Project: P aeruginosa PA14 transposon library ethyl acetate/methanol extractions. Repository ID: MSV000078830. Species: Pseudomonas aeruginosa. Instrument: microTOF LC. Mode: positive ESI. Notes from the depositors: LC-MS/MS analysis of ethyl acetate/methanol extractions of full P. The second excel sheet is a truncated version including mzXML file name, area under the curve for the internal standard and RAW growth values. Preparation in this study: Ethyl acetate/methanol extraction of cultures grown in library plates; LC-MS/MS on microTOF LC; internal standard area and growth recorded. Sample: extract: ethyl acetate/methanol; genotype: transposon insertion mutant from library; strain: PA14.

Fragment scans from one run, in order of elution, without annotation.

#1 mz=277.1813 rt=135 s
70.065, 39; 72.078, 7;
84.044, 24; 86.096, 22;
87.101, 6; 98.062, 11;
100.079, 7; 102.078, 6;
126.057, 7; 130.050, 41;
138.131, 5; 147.076, 31;
155.150, 7; 167.090, 8;
169.133, 58; 170.144, 5;
180.104, 10; 181.142, 5;
183.150, 100; 184.153, 17;
185.108, 5; 188.069, 6;
194.143, 18; 195.117, 7;
197.131, 10; 199.117, 5;
211.144, 60; 212.147, 10;
226.122, 6; 227.102, 27;
228.114, 7; 244.135, 15;
245.138, 8; 263.151, 5;
264.201, 7; 265.202, 6

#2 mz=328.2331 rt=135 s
70.069, 24; 83.062, 3;
86.097, 6; 88.037, 5;
106.070, 4; 116.072, 7;
118.090, 3; 120.080, 5;
128.116, 4; 134.063, 3;
146.039, 3; 148.072, 3;
155.079, 4; 169.133, 9;
172.037, 4; 173.054, 3;
180.044, 4; 183.151, 10;
185.162, 3; 188.112, 4;
190.030, 10; 191.039, 7;
191.149, 3; 194.122, 3;
208.103, 3; 211.139, 5;
215.141, 100; 216.143, 17;
217.136, 6; 229.156, 25;
230.144, 3; 241.163, 3;
266.158, 4; 277.171, 3;
295.040, 4; 321.181, 3

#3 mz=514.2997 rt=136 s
127.086, 11; 141.067, 5;
155.083, 37; 156.087, 4;
159.078, 11; 169.135, 25;
170.138, 6; 183.149, 5;
187.076, 16; 188.077, 4;
197.128, 40; 229.159, 8;
232.822, 4; 243.134, 25;
244.138, 11; 254.151, 6;
255.162, 4; 256.134, 10;
257.141, 4; 261.149, 6;
284.126, 99; 285.128, 21;
286.131, 4; 300.166, 8;
302.139, 21; 318.170, 9;
351.207, 4; 355.204, 4;
369.212, 6; 383.192, 19;
384.198, 6; 397.215, 10;
398.203, 4; 415.218, 100;
416.229, 12; 459.466, 4

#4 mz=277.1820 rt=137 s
70.066, 39; 71.070, 8;
72.080, 6; 84.044, 20;
86.096, 55; 87.099, 6;
98.061, 7; 99.064, 6;
100.072, 6; 101.076, 6;
115.086, 15; 126.061, 8;
130.048, 21; 137.069, 13;
142.122, 8; 147.079, 45;
150.134, 7; 151.132, 8;
152.128, 7; 165.136, 16;
169.135, 51; 170.145, 7;
181.132, 9; 183.151, 83;
184.154, 9; 194.128, 18;
197.131, 18; 211.146, 100;
212.154, 11; 223.151, 6;
227.104, 20; 241.159, 8;
244.133, 33; 245.136, 12;
264.204, 14; 265.218, 6

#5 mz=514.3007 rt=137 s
86.094, 4; 116.070, 3;
127.090, 8; 132.102, 6;
142.050, 3; 155.083, 31;
156.086, 6; 159.077, 7;
169.133, 36; 187.071, 24;
188.077, 3; 197.129, 40;
198.124, 4; 211.149, 5;
225.130, 4; 229.155, 13;
236.141, 3; 243.137, 27;
244.131, 7; 254.151, 17;
256.132, 20; 261.141, 11;
284.126, 100; 285.127, 9;
300.158, 3; 301.157, 4;
302.134, 17; 318.168, 16;
369.217, 7; 383.191, 10;
384.196, 3; 397.208, 12;
401.194, 6; 415.220, 96;
416.223, 31; 417.229, 4

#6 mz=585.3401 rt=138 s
70.068, 15; 84.046, 16;
86.098, 14; 115.090, 14;
144.104, 11; 183.146, 28;
184.149, 20; 197.135, 13;
198.125, 46; 211.153, 51;
212.105, 28; 213.090, 28;
217.129, 11; 226.120, 100;
227.123, 11; 228.168, 12;
229.119, 17; 230.114, 28;
241.083, 23; 321.193, 16;
339.204, 21; 341.200, 12;
344.190, 25; 355.159, 50;
357.175, 47; 369.208, 11;
373.177, 26; 455.210, 19;
468.252, 14; 469.242, 13;
472.244, 86; 473.234, 15;
474.254, 12; 486.256, 16;
487.275, 13; 540.330, 14

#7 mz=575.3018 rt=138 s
70.065, 8; 101.069, 7;
116.083, 5; 120.084, 37;
147.080, 5; 167.118, 6;
168.121, 6; 195.112, 4;
198.127, 5; 199.126, 5;
211.146, 5; 213.124, 5;
215.108, 5; 216.102, 14;
217.135, 100; 218.140, 16;
219.137, 5; 226.122, 31;
229.160, 5; 234.111, 16;
244.139, 14; 245.131, 42;
246.131, 7; 313.146, 6;
314.137, 14; 323.179, 7;
331.165, 52; 332.158, 7;
341.176, 4; 411.214, 6;
428.219, 96; 429.216, 29;
442.251, 5; 470.247, 4;
528.132, 5; 530.288, 7

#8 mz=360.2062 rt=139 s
70.064, 7; 86.098, 3;
104.056, 6; 153.103, 2;
181.096, 11; 183.149, 5;
201.112, 3; 211.148, 2;
213.124, 3; 217.131, 8;
218.132, 3; 229.156, 100;
230.161, 13; 263.142, 2;
312.195, 3

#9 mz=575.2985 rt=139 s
70.068, 7; 98.061, 7;
115.088, 6; 120.083, 31;
121.087, 5; 126.061, 3;
167.118, 6; 183.153, 5;
195.109, 7; 198.127, 6;
201.126, 3; 203.088, 3;
213.094, 3; 216.099, 11;
217.134, 100; 218.139, 13;
226.120, 31; 227.117, 4;
234.108, 7; 245.129, 44;
246.132, 6; 296.119, 3;
313.158, 3; 314.137, 14;
315.136, 5; 323.172, 16;
331.164, 42; 332.161, 8;
342.182, 5; 410.196, 4;
428.215, 87; 429.210, 12;
430.212, 5; 470.231, 4;
558.262, 3; 575.299, 6

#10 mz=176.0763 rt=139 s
78.046, 3; 89.032, 4;
92.048, 4; 103.055, 3;
104.066, 4; 105.042, 4;
120.044, 8; 130.066, 19;
131.069, 3; 132.041, 4;
133.083, 3; 144.046, 4;
158.062, 12; 159.067, 100;
160.071, 27; 161.056, 5;
162.056, 3; 174.092, 19

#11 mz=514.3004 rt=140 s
72.081, 20; 86.095, 9;
102.056, 8; 120.079, 9;
127.085, 11; 143.118, 15;
155.082, 25; 167.155, 9;
169.134, 19; 187.069, 35;
197.130, 36; 213.128, 14;
215.140, 15; 226.119, 9;
229.154, 44; 230.166, 8;
233.133, 8; 243.137, 55;
244.135, 15; 249.095, 9;
254.150, 11; 255.045, 8;
256.129, 14; 267.115, 8;
284.123, 74; 285.121, 25;
286.165, 8; 302.146, 19;
313.076, 8; 318.163, 22;
339.165, 8; 383.196, 26;
397.205, 20; 401.197, 8;
415.220, 100; 416.233, 17

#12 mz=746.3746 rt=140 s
70.068, 9; 147.113, 7;
167.083, 24; 178.048, 4;
181.097, 7; 195.073, 6;
217.133, 70; 218.146, 4;
226.151, 18; 227.137, 7;
231.074, 6; 239.137, 4;
244.166, 100; 245.159, 14;
259.078, 18; 260.078, 4;
271.162, 4; 284.129, 6;
292.130, 11; 294.154, 5;
328.138, 8; 356.131, 14;
361.196, 6; 391.233, 6;
411.210, 6; 439.193, 5;
440.192, 4; 471.204, 4;
475.199, 21; 488.285, 18;
503.193, 6; 517.246, 5;
530.242, 4; 551.334, 4;
682.361, 50; 683.360, 12

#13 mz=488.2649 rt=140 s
70.064, 13; 71.069, 4;
84.041, 4; 98.063, 4;
116.076, 5; 120.082, 48;
126.054, 6; 128.109, 4;
130.054, 6; 143.096, 4;
147.078, 31; 156.064, 6;
165.064, 4; 183.149, 6;
194.139, 4; 199.144, 5;
213.111, 4; 217.134, 77;
218.147, 4; 221.003, 4;
226.127, 5; 227.107, 6;
228.119, 6; 229.153, 5;
233.127, 26; 244.132, 100;
245.124, 54; 246.120, 4;
261.122, 11; 302.110, 4;
311.138, 5; 324.156, 14;
341.182, 95; 342.189, 24;
379.679, 5; 385.163, 4

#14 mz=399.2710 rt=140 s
70.065, 10; 74.022, 3;
84.082, 3; 86.097, 3;
101.069, 4; 110.072, 3;
116.069, 4; 120.079, 4;
128.072, 3; 143.120, 8;
146.056, 3; 156.096, 3;
158.061, 4; 167.081, 4;
181.097, 4; 183.149, 7;
184.069, 4; 186.159, 4;
190.101, 3; 210.075, 3;
211.148, 4; 213.122, 9;
215.142, 3; 229.054, 4;
229.155, 100; 230.159, 11;
231.155, 3; 246.136, 3;
248.120, 3; 257.147, 4;
258.139, 4; 298.146, 3;
300.760, 5; 351.201, 4;
381.183, 3; 388.171, 3

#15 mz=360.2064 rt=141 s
70.067, 13; 86.097, 6;
104.053, 10; 120.079, 3;
121.080, 2; 181.100, 5;
183.151, 8; 184.155, 3;
185.105, 2; 201.107, 7;
229.156, 100; 230.159, 12;
263.142, 2; 312.195, 3

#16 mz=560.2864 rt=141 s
70.065, 3; 120.082, 7;
141.103, 14; 169.098, 29;
170.100, 2; 217.133, 7;
245.116, 100; 246.118, 10;
288.171, 3; 298.157, 5;
316.168, 7; 360.194, 3;
392.184, 7; 489.230, 2

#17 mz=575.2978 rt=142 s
70.063, 14; 106.050, 9;
120.082, 27; 130.068, 6;
181.063, 5; 185.083, 6;
198.124, 9; 209.095, 5;
211.145, 11; 215.140, 10;
216.105, 13; 217.130, 86;
218.138, 19; 226.116, 27;
227.109, 10; 229.142, 5;
230.107, 6; 231.114, 5;
234.112, 7; 245.129, 81;
246.131, 12; 259.082, 5;
269.224, 6; 314.137, 8;
323.172, 14; 331.162, 65;
332.167, 20; 343.197, 6;
358.123, 5; 362.146, 6;
428.215, 100; 429.211, 19;
430.216, 7; 431.208, 7;
460.253, 5; 558.256, 8

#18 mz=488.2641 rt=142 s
70.064, 9; 98.065, 4;
117.074, 3; 120.084, 27;
121.089, 4; 126.057, 7;
136.077, 4; 147.078, 21;
148.079, 7; 166.086, 3;
167.122, 4; 183.149, 3;
187.110, 3; 191.049, 3;
195.114, 6; 198.075, 3;
211.146, 17; 212.149, 4;
217.135, 68; 218.141, 6;
226.119, 7; 227.106, 4;
229.157, 4; 233.125, 7;
244.131, 100; 245.128, 42;
246.131, 11; 261.139, 5;
275.135, 3; 298.206, 3;
338.661, 3; 341.182, 74;
342.184, 17; 343.188, 5;
369.281, 3; 376.186, 4

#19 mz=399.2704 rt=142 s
70.066, 5; 72.081, 11;
86.098, 7; 116.075, 5;
126.140, 4; 127.129, 4;
143.123, 8; 144.119, 5;
151.088, 4; 152.085, 6;
155.094, 3; 174.090, 4;
185.125, 8; 197.125, 5;
198.093, 4; 199.081, 5;
205.107, 6; 223.169, 4;
225.154, 4; 229.155, 100;
230.165, 5; 237.180, 4;
239.137, 8; 240.183, 4;
245.130, 11; 249.115, 4;
254.191, 4; 255.168, 11;
261.128, 6; 265.129, 5;
267.136, 4; 276.107, 4;
322.221, 4; 325.122, 6;
334.137, 6; 367.666, 4

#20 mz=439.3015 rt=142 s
70.063, 8; 116.073, 7;
153.061, 7; 165.060, 8;
166.097, 8; 172.061, 7;
181.132, 8; 183.150, 82;
184.149, 14; 195.123, 7;
200.138, 16; 211.144, 100;
212.146, 27; 213.125, 40;
214.126, 10; 217.108, 7;
220.114, 8; 226.108, 7;
229.158, 65; 230.146, 14;
235.121, 12; 251.202, 10;
260.119, 7; 261.148, 7;
263.137, 8; 285.204, 7;
292.200, 7; 315.144, 10;
319.151, 7; 321.146, 9;
326.210, 56; 327.218, 15;
337.185, 8; 343.204, 8;
344.185, 7; 400.818, 9

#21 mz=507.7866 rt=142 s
70.063, 12; 110.070, 22;
132.078, 11; 155.099, 16;
167.117, 13; 173.124, 15;
181.098, 33; 191.077, 22;
209.098, 28; 214.103, 10;
217.119, 33; 224.103, 11;
227.109, 11; 235.123, 13;
237.120, 24; 244.129, 10;
249.100, 12; 255.118, 13;
263.131, 19; 266.123, 30;
267.115, 11; 300.142, 10;
314.171, 100; 318.157, 17;
320.174, 11; 327.137, 17;
339.205, 10; 345.176, 19;
346.149, 18; 363.011, 10;
363.180, 37; 392.162, 17;
407.234, 10; 473.225, 13;
474.213, 21; 475.222, 11

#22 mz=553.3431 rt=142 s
70.065, 7; 86.096, 6;
120.080, 6; 133.062, 6;
169.098, 4; 183.152, 16;
197.128, 21; 210.759, 5;
211.144, 17; 212.108, 33;
213.095, 16; 214.085, 6;
227.182, 4; 228.133, 6;
229.157, 41; 230.116, 100;
231.114, 9; 232.108, 5;
233.123, 6; 244.130, 37;
245.118, 17; 246.107, 7;
249.101, 5; 261.118, 9;
279.142, 9; 292.106, 6;
308.145, 6; 309.148, 8;
310.208, 5; 325.188, 10;
326.210, 5; 329.177, 9;
405.214, 5; 440.249, 12;
441.245, 4; 553.336, 6

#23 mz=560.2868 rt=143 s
70.065, 3; 120.082, 4;
141.105, 12; 169.098, 38;
170.101, 4; 217.137, 10;
227.109, 2; 245.116, 100;
246.120, 10; 263.144, 2;
270.163, 2; 298.157, 5;
316.171, 6; 360.191, 3;
392.183, 7; 393.183, 3;
489.231, 2

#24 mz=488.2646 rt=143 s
70.064, 9; 84.082, 4;
116.072, 6; 120.083, 26;
121.084, 5; 136.076, 13;
147.076, 25; 148.079, 6;
149.089, 5; 167.120, 9;
183.150, 19; 187.112, 5;
198.124, 4; 199.081, 5;
201.139, 8; 208.100, 5;
211.140, 10; 213.129, 5;
217.135, 71; 218.140, 6;
219.147, 7; 220.133, 5;
233.128, 33; 234.118, 5;
241.152, 5; 244.133, 60;
245.126, 66; 246.128, 8;
261.124, 15; 271.141, 4;
302.998, 5; 341.184, 100;
342.191, 15; 356.220, 4;
374.703, 5; 376.188, 8

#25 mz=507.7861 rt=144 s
116.070, 16; 126.054, 16;
155.095, 42; 181.101, 28;
183.150, 14; 191.080, 18;
207.111, 12; 217.119, 100;
226.115, 19; 229.154, 15;
235.123, 14; 244.138, 13;
246.127, 24; 255.124, 14;
263.130, 26; 266.130, 48;
279.140, 21; 295.161, 14;
296.183, 18; 310.165, 19;
314.175, 54; 315.183, 14;
328.180, 37; 337.197, 13;
345.168, 36; 363.180, 59;
364.184, 17; 392.158, 22;
393.212, 13; 443.243, 21;
473.223, 19; 474.202, 52;
475.202, 19; 477.269, 13;
491.237, 17; 501.567, 12

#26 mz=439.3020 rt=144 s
70.068, 4; 86.096, 7;
98.058, 5; 113.075, 5;
114.066, 5; 116.073, 6;
126.055, 12; 129.106, 4;
130.068, 5; 154.033, 4;
167.118, 4; 181.098, 4;
183.153, 64; 184.147, 4;
185.065, 4; 211.148, 100;
212.150, 9; 213.126, 19;
214.136, 5; 217.127, 4;
228.765, 4; 229.156, 39;
230.156, 8; 245.128, 4;
270.103, 4; 306.235, 4;
308.190, 4; 309.097, 4;
321.707, 4; 323.332, 4;
324.124, 5; 324.215, 10;
326.214, 41; 327.219, 9;
357.255, 5; 410.304, 4

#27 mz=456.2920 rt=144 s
70.063, 17; 84.041, 7;
86.098, 7; 98.061, 10;
101.074, 20; 104.103, 6;
115.086, 9; 132.102, 10;
159.113, 6; 169.136, 27;
196.143, 12; 197.135, 22;
198.126, 36; 200.144, 7;
209.100, 6; 211.180, 7;
214.154, 7; 215.142, 9;
226.122, 100; 227.122, 9;
229.147, 10; 241.123, 6;
242.152, 39; 243.138, 38;
244.135, 21; 260.159, 40;
263.138, 24; 264.124, 6;
325.191, 7; 339.211, 8;
340.191, 31; 342.190, 7;
343.208, 7; 357.214, 70;
358.217, 16; 360.193, 27

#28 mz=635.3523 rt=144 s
171.109, 2; 183.150, 4;
211.143, 5; 217.121, 32;
218.114, 7; 219.132, 2;
229.157, 7; 230.116, 6;
237.108, 3; 244.131, 10;
245.132, 4; 251.137, 2;
262.128, 2; 267.123, 8;
294.187, 5; 296.158, 4;
297.172, 3; 309.156, 2;
314.175, 100; 315.176, 5;
324.158, 3; 328.175, 4;
341.188, 26; 342.177, 3;
360.200, 6; 375.158, 2;
390.206, 3; 391.237, 4;
392.169, 3; 397.209, 3;
415.237, 2; 419.227, 5;
420.306, 2; 427.256, 4;
428.236, 2; 524.652, 2

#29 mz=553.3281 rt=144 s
70.060, 14; 72.081, 7;
86.101, 8; 125.068, 7;
129.063, 7; 139.091, 7;
147.075, 15; 167.082, 19;
167.147, 8; 183.151, 21;
184.109, 8; 195.082, 14;
197.135, 7; 209.134, 7;
211.143, 27; 212.106, 39;
213.107, 21; 229.156, 100;
230.114, 75; 231.120, 10;
240.138, 11; 244.130, 37;
245.119, 38; 267.142, 13;
307.180, 9; 308.165, 8;
309.148, 12; 325.186, 30;
326.210, 22; 343.207, 20;
344.200, 11; 423.237, 9;
439.200, 9; 440.253, 46;
441.245, 10; 553.327, 12

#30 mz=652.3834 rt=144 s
99.093, 3; 181.098, 6;
193.125, 3; 198.125, 5;
207.095, 3; 208.104, 12;
209.099, 5; 211.148, 8;
212.144, 3; 213.088, 3;
217.121, 21; 218.123, 8;
226.122, 6; 227.129, 4;
229.151, 4; 233.127, 3;
244.130, 15; 245.135, 5;
276.170, 14; 278.166, 3;
282.145, 3; 296.168, 6;
314.175, 100; 315.175, 12;
321.190, 7; 322.182, 11;
339.205, 13; 340.210, 7;
362.163, 3; 391.238, 6;
402.147, 3; 419.222, 6;
427.261, 7; 437.255, 6;
634.351, 13; 652.377, 5

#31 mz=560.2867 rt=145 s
70.063, 4; 120.082, 6;
141.104, 17; 169.098, 37;
170.104, 4; 217.136, 6;
229.150, 2; 245.116, 100;
246.121, 12; 263.139, 4;
298.159, 4; 316.168, 8;
360.200, 2; 392.179, 6;
413.227, 2; 489.233, 2

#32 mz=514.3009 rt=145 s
159.075, 12; 183.148, 4;
187.073, 12; 229.156, 100;
230.158, 12; 231.160, 2;
241.125, 2; 284.124, 3;
415.212, 3

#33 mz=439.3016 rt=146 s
70.067, 17; 86.098, 13;
102.058, 4; 116.073, 19;
120.079, 5; 179.096, 4;
181.059, 4; 183.151, 100;
184.156, 22; 185.091, 4;
191.078, 5; 195.104, 5;
203.096, 5; 211.144, 89;
212.148, 11; 213.131, 8;
214.131, 5; 215.145, 4;
229.154, 54; 230.158, 22;
237.111, 5; 239.137, 4;
249.105, 4; 261.097, 4;
283.903, 5; 291.960, 4;
306.157, 5; 308.208, 4;
324.230, 6; 326.210, 59;
327.218, 7; 328.117, 4;
347.076, 4; 373.223, 4;
381.171, 4; 421.325, 4

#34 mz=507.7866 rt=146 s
110.074, 30; 181.101, 37;
191.080, 18; 195.114, 17;
207.101, 29; 208.109, 21;
209.092, 17; 211.099, 19;
213.121, 38; 217.120, 91;
218.121, 20; 227.121, 16;
245.104, 20; 255.120, 24;
263.144, 17; 266.135, 39;
280.142, 16; 300.149, 37;
310.173, 35; 314.176, 100;
328.159, 31; 345.167, 72;
346.159, 27; 362.196, 23;
374.192, 27; 391.226, 19;
392.208, 33; 417.254, 25;
418.255, 24; 443.227, 21;
474.216, 47; 475.214, 18;
489.232, 22; 490.244, 18;
491.223, 19; 506.260, 38

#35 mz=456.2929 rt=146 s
84.044, 7; 98.061, 10;
101.069, 13; 110.072, 6;
157.063, 7; 169.133, 25;
170.143, 8; 182.137, 6;
183.153, 14; 187.143, 7;
195.117, 8; 197.129, 45;
198.127, 31; 211.080, 8;
213.118, 10; 214.162, 10;
215.143, 15; 217.126, 6;
226.120, 100; 227.121, 25;
228.131, 8; 229.115, 9;
242.154, 56; 243.136, 67;
244.134, 20; 247.111, 9;
253.095, 7; 260.165, 27;
261.172, 7; 263.141, 51;
307.173, 7; 340.192, 24;
357.213, 89; 358.228, 9;
360.196, 17; 377.694, 8

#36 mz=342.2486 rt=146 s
70.062, 8; 86.098, 8;
98.061, 4; 112.114, 5;
137.076, 4; 152.140, 3;
155.070, 3; 177.063, 4;
183.148, 13; 185.177, 5;
192.119, 4; 195.090, 3;
197.134, 4; 199.189, 4;
225.078, 3; 226.044, 3;
227.181, 5; 229.157, 100;
230.164, 18; 231.152, 5;
237.170, 4; 241.152, 3;
248.100, 6; 259.113, 5;
300.164, 4; 316.117, 3

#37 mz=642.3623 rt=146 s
70.068, 18; 115.089, 11;
118.089, 13; 157.053, 9;
165.847, 11; 181.101, 9;
197.132, 8; 198.125, 25;
212.111, 16; 213.165, 9;
226.119, 75; 227.125, 9;
229.147, 26; 236.121, 9;
241.094, 9; 244.181, 8;
248.995, 8; 258.105, 13;
262.107, 9; 284.128, 10;
294.176, 8; 312.145, 8;
318.142, 8; 322.198, 8;
324.157, 8; 332.101, 8;
340.150, 13; 341.186, 8;
355.165, 40; 356.154, 10;
357.182, 10; 359.176, 9;
375.193, 9; 455.212, 18;
472.242, 100; 473.244, 25

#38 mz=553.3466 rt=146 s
86.096, 5; 98.061, 6;
120.079, 8; 133.064, 5;
167.083, 9; 183.151, 15;
184.114, 7; 195.080, 7;
196.077, 4; 199.179, 5;
211.147, 24; 212.106, 40;
213.099, 6; 227.175, 5;
229.157, 100; 230.118, 22;
231.156, 5; 239.138, 8;
244.139, 11; 245.125, 5;
264.134, 5; 267.128, 5;
270.113, 5; 282.144, 5;
284.156, 5; 294.186, 5;
308.162, 8; 309.151, 22;
325.189, 31; 326.183, 14;
327.180, 6; 343.204, 13;
424.231, 4; 440.254, 17;
441.262, 6; 518.276, 5

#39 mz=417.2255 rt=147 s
70.064, 15; 74.061, 4;
104.051, 4; 116.074, 7;
120.080, 15; 121.087, 4;
127.088, 96; 128.074, 6;
130.049, 3; 131.113, 4;
141.067, 4; 142.068, 4;
155.082, 100; 156.087, 10;
159.079, 6; 167.114, 7;
173.099, 4; 176.080, 5;
202.114, 6; 211.147, 4;
217.130, 6; 220.085, 4;
234.136, 4; 235.083, 5;
244.142, 4; 245.133, 11;
246.126, 4; 247.127, 4;
263.144, 13; 264.144, 4;
267.160, 4; 284.139, 4;
289.000, 4; 302.156, 11;
385.213, 5; 400.180, 4

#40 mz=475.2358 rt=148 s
70.064, 5; 104.053, 3;
116.071, 3; 126.056, 4;
153.072, 3; 159.059, 3;
171.077, 31; 183.155, 7;
187.151, 2; 219.082, 16;
229.155, 100; 230.160, 8;
247.074, 4
